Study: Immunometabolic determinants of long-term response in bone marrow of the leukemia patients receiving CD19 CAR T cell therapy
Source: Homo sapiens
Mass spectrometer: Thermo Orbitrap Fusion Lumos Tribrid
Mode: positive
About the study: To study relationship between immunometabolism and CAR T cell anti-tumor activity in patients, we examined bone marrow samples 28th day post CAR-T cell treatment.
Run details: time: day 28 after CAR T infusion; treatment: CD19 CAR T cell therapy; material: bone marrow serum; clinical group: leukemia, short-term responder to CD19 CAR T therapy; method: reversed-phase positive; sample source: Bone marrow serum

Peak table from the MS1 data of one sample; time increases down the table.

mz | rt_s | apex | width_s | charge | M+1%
137.9871 | 353 | 2.2e6 | 61 | - | -
126.1364 | 353 | 9.8e5 | 2 | - | -
138.9860 | 354 | 1.7e6 | 16 | - | -
239.1491 | 356 | 3.2e6 | 5 | 1 | 12
261.1309 | 356 | 1.5e6 | 5 | 1 | 9
284.2069 | 356 | 9.2e5 | 4 | 1 | 16
190.9931 | 356 | 5.6e6 | 127 | - | -
208.1162 | 356 | 1.1e6 | 3 | - | -
126.1364 | 357 | 1.1e6 | 5 | - | -
467.1772 | 357 | 1.0e6 | 2 | - | -
141.9586 | 358 | 8.8e5 | 13 | - | -
125.9862 | 358 | 1.4e6 | 10 | - | -
140.9820 | 358 | 1.3e6 | 3 | - | -
130.0079 | 359 | 1.3e6 | 17 | - | -
158.1176 | 360 | 1.0e6 | 3 | - | -
378.2082 | 360 | 1.1e6 | 5 | 2 | 41
126.1364 | 360 | 8.8e5 | 2 | - | -
994.1062 | 361 | 1.7e6 | 2 | - | -
1241.6294 | 361 | 1.1e6 | 2 | - | -
1241.3778 | 361 | 1.1e6 | 2 | 2 | 104
733.0852 | 361 | 9.6e5 | 2 | - | -
854.9301 | 361 | 9.2e5 | 2 | 3 | 83
733.3715 | 361 | 8.7e5 | 2 | - | -
1242.1295 | 361 | 8.5e5 | 2 | - | -
732.9420 | 361 | 8.3e5 | 2 | - | -
710.3643 | 361 | 6.4e6 | 2 | - | -
827.7552 | 361 | 4.8e6 | 2 | 1 | 84
709.6485 | 361 | 4.7e6 | 2 | 1 | 42
621.4441 | 361 | 4.4e6 | 2 | - | -
621.3188 | 361 | 4.1e6 | 2 | - | -
710.5075 | 361 | 4.0e6 | 2 | - | -
261.1445 | 361 | 3.9e6 | 2 | 1 | 12
993.5051 | 361 | 3.7e6 | 2 | - | -
621.5696 | 361 | 3.3e6 | 2 | - | -
621.1936 | 361 | 3.2e6 | 2 | 2 | 59
993.7055 | 361 | 3.1e6 | 2 | - | -
993.3044 | 361 | 2.6e6 | 2 | 1 | 33
993.9063 | 361 | 2.2e6 | 2 | - | -
621.0681 | 361 | 1.2e6 | 2 | - | -
621.8199 | 361 | 8.3e5 | 2 | - | -
733.2286 | 361 | 8.1e5 | 3 | - | -
114.0913 | 362 | 1.0e6 | 3 | - | -
126.1365 | 362 | 9.6e5 | 7 | - | -
191.9977 | 363 | 4.5e6 | 2 | - | -
193.9948 | 363 | 2.7e6 | 2 | 1 | 8
128.9508 | 363 | 1.3e6 | 13 | - | -
905.4827 | 363 | 1.3e6 | 2 | 1 | 53
645.3314 | 363 | 1.3e6 | 2 | 1 | 37
484.2094 | 363 | 1.1e6 | 2 | 2 | 58
323.1421 | 363 | 9.7e5 | 2 | 3 | 44
125.9862 | 364 | 1.5e6 | 4 | - | -
706.2257 | 365 | 1.6e6 | 2 | - | -
706.0824 | 365 | 1.3e6 | 2 | - | -
705.9394 | 365 | 1.2e6 | 2 | - | -
706.3688 | 365 | 1.1e6 | 3 | - | -
114.0913 | 365 | 1.1e6 | 2 | - | -
823.4276 | 365 | 1.0e6 | 2 | 3 | 103
143.0396 | 366 | 1.2e6 | 13 | - | -
246.1701 | 367 | 2.7e6 | 3 | 1 | 15
283.1752 | 368 | 2.3e6 | 3 | 1 | 9
300.2015 | 368 | 1.6e6 | 3 | 1 | 12
305.1573 | 368 | 8.6e5 | 2 | 1 | 12
316.2120 | 369 | 4.5e6 | 2 | 1 | 18
247.1442 | 369 | 2.6e6 | 2 | 1 | 16
188.0707 | 369 | 1.5e6 | 3 | 1 | 11
295.1291 | 369 | 1.7e6 | 2 | 1 | 18
125.9862 | 371 | 1.5e6 | 12 | - | -
138.9860 | 371 | 1.3e6 | 27 | - | -
143.0395 | 371 | 1.2e6 | 3 | - | -
126.1365 | 371 | 9.2e5 | 8 | - | -
650.3145 | 371 | 8.2e5 | 2 | 1 | 40
246.1701 | 371 | 3.8e6 | 2 | 1 | 11
300.1992 | 372 | 1.9e6 | 3 | 2 | 40
328.1604 | 372 | 1.3e6 | 3 | - | -
599.3905 | 372 | 1.1e6 | 3 | 1 | 31
614.3143 | 373 | 2.3e6 | 2 | 1 | 33
332.2081 | 375 | 1.2e6 | 2 | - | -
536.2714 | 375 | 1.1e6 | 3 | - | -
737.2046 | 375 | 1.1e6 | 3 | 2 | 59
737.0377 | 375 | 9.7e5 | 3 | 3 | 90
572.7120 | 375 | 6.2e6 | 3 | 1 | 5
572.9124 | 375 | 5.9e6 | 2 | - | -
572.5115 | 375 | 4.0e6 | 3 | 1 | 26
573.1127 | 375 | 3.7e6 | 3 | - | -
715.6379 | 375 | 3.0e6 | 3 | 2 | 52
715.3873 | 375 | 2.0e6 | 3 | 2 | 121
573.3131 | 375 | 1.8e6 | 3 | - | -
130.0079 | 375 | 1.3e6 | 13 | - | -
348.1355 | 375 | 1.1e6 | 3 | 1 | 28
667.3051 | 375 | 9.6e5 | 2 | 3 | 92
162.9981 | 376 | 4.6e6 | 60 | 1 | 5
704.1580 | 376 | 3.8e6 | 3 | - | -
704.3582 | 376 | 3.7e6 | 2 | - | -
703.9574 | 376 | 3.4e6 | 3 | 1 | 11
879.9447 | 376 | 2.5e6 | 3 | - | -
113.9637 | 376 | 2.2e6 | 33 | - | -
879.6942 | 376 | 2.1e6 | 3 | 2 | 84
703.7570 | 376 | 1.8e6 | 3 | 1 | 68
704.5586 | 376 | 1.7e6 | 3 | - | -
880.4458 | 376 | 1.3e6 | 3 | - | -
879.4438 | 376 | 1.1e6 | 3 | - | -
318.1614 | 376 | 4.6e6 | 4 | 1 | 16
344.2279 | 377 | 2.8e6 | 2 | 1 | 19
327.2015 | 377 | 1.5e6 | 2 | 1 | 17
197.1284 | 377 | 1.6e6 | 3 | - | -
614.7811 | 379 | 4.4e6 | 2 | 2 | 55
634.7546 | 379 | 3.7e6 | 2 | 2 | 58
358.2073 | 379 | 1.0e6 | 2 | - | -
423.5058 | 380 | 3.5e6 | 2 | 3 | 60
415.5123 | 380 | 1.6e6 | 2 | 3 | 69
420.5005 | 380 | 1.5e6 | 2 | 3 | 109
622.7643 | 380 | 1.4e6 | 2 | 2 | 59
630.2467 | 380 | 1.2e6 | 2 | 2 | 107
410.8497 | 380 | 9.2e5 | 2 | - | -
178.2869 | 380 | 8.3e5 | 6 | - | -
1020.5091 | 380 | 2.4e6 | 3 | 1 | 45
645.3312 | 380 | 1.9e6 | 2 | 1 | 21
263.1391 | 380 | 1.1e6 | 2 | - | -
686.8076 | 380 | 1.1e6 | 2 | 2 | 64
521.7493 | 380 | 9.3e5 | 2 | 2 | 59
500.2715 | 380 | 8.8e5 | 2 | - | -
768.8493 | 381 | 5.3e6 | 2 | 2 | 79
541.7229 | 381 | 1.3e6 | 2 | 2 | 67
361.4845 | 381 | 1.3e6 | 2 | 3 | 63
353.4908 | 381 | 1.2e6 | 2 | 3 | 56
372.1862 | 381 | 5.3e6 | 3 | 1 | 16
377.1417 | 381 | 2.3e6 | 3 | - | -
113.9637 | 381 | 2.2e6 | 6 | - | -
400.2178 | 381 | 9.8e5 | 2 | - | -
280.1543 | 382 | 3.5e6 | 2 | 1 | 16
248.2221 | 382 | 2.1e6 | 2 | 1 | 12
128.9507 | 382 | 1.3e6 | 3 | - | -
141.9586 | 382 | 8.8e5 | 14 | - | -
180.0656 | 383 | 1.1e6 | 3 | - | -
245.1396 | 383 | 1.1e6 | 2 | - | -
743.3413 | 384 | 3.2e6 | 2 | 3 | 111
539.2696 | 384 | 2.6e6 | 2 | 2 | 53
489.2231 | 384 | 4.0e6 | 2 | 3 | 76
388.2540 | 384 | 3.3e6 | 3 | 1 | 15
744.3209 | 384 | 3.0e6 | 3 | 2 | 97
755.2894 | 384 | 2.6e6 | 2 | 2 | 81
503.8621 | 384 | 2.6e6 | 2 | 3 | 66
506.8602 | 384 | 2.2e6 | 2 | 3 | 78
501.8722 | 384 | 2.1e6 | 3 | 3 | 94
759.7861 | 384 | 1.4e6 | 2 | 2 | 106
752.3040 | 384 | 1.2e6 | 2 | 2 | 78
509.8652 | 384 | 1.1e6 | 2 | 3 | 54
371.2275 | 384 | 9.4e5 | 3 | - | -
236.1782 | 385 | 4.2e6 | 3 | - | -
113.9636 | 385 | 2.2e6 | 6 | - | -
497.2102 | 385 | 1.2e6 | 3 | 3 | 68
257.1624 | 385 | 9.5e5 | 3 | - | -
287.1003 | 386 | 4.1e6 | 2 | - | -
130.0498 | 386 | 2.4e6 | 2 | - | -
160.1332 | 387 | 1.2e6 | 2 | - | -
402.2335 | 387 | 1.1e6 | 2 | - | -
162.9982 | 388 | 4.2e6 | 34 | - | -
128.9507 | 388 | 1.2e6 | 2 | - | -
126.1364 | 388 | 1.1e6 | 3 | 1 | 9
140.9820 | 388 | 8.6e5 | 3 | 1 | 10
378.1459 | 388 | 1.2e6 | 4 | 1 | 20
319.1654 | 389 | 2.3e6 | 3 | 1 | 19
130.0079 | 389 | 1.1e6 | 6 | - | -
416.2129 | 390 | 5.1e6 | 2 | 1 | 17
421.1682 | 390 | 1.5e6 | 2 | 1 | 16
749.3824 | 390 | 1.2e6 | 2 | 1 | 38
444.2441 | 390 | 9.5e5 | 2 | 1 | 25
539.5579 | 391 | 4.3e6 | 2 | 3 | 77
819.8232 | 391 | 2.1e6 | 2 | 2 | 86
839.7962 | 391 | 1.3e6 | 2 | 2 | 83
552.2069 | 391 | 9.7e5 | 3 | 3 | 74
560.2002 | 391 | 8.4e5 | 2 | 3 | 84
432.2804 | 391 | 4.5e6 | 2 | 1 | 16
840.7590 | 391 | 2.4e6 | 3 | 3 | 158
415.2540 | 391 | 8.3e5 | 2 | - | -
267.1803 | 392 | 8.5e5 | 4 | 1 | 16
773.3143 | 392 | 5.5e6 | 3 | 2 | 71
202.2165 | 392 | 3.2e6 | 3 | 1 | 13
215.1254 | 392 | 1.5e6 | 6 | 1 | 10
443.2501 | 392 | 9.1e5 | 3 | - | -
130.0079 | 393 | 1.1e6 | 5 | - | -
988.4991 | 393 | 2.8e6 | 2 | 2 | 66
988.7500 | 393 | 2.6e6 | 3 | 1 | 11
200.2009 | 393 | 1.5e6 | 4 | 1 | 15
988.2483 | 393 | 1.3e6 | 3 | 1 | 95
143.0396 | 393 | 1.2e6 | 27 | - | -
279.1703 | 393 | 8.8e5 | 2 | - | -
446.2597 | 394 | 9.3e5 | 2 | - | -
759.8444 | 395 | 3.0e6 | 3 | 2 | 74
651.2986 | 395 | 1.1e6 | 2 | 1 | 29
1091.4263 | 396 | 2.5e6 | 3 | 1 | 51
125.9862 | 396 | 1.6e6 | 11 | - | -
546.2176 | 396 | 1.2e6 | 3 | 2 | 58
460.2390 | 397 | 4.6e6 | 2 | 1 | 21
128.9507 | 397 | 1.4e6 | 14 | - | -
465.1942 | 397 | 1.2e6 | 2 | 1 | 16
476.3064 | 397 | 3.5e6 | 2 | 1 | 27
134.0600 | 399 | 1.8e6 | 3 | 1 | 11
143.0396 | 399 | 1.1e6 | 43 | - | -
130.0079 | 399 | 1.0e6 | 3 | - | -
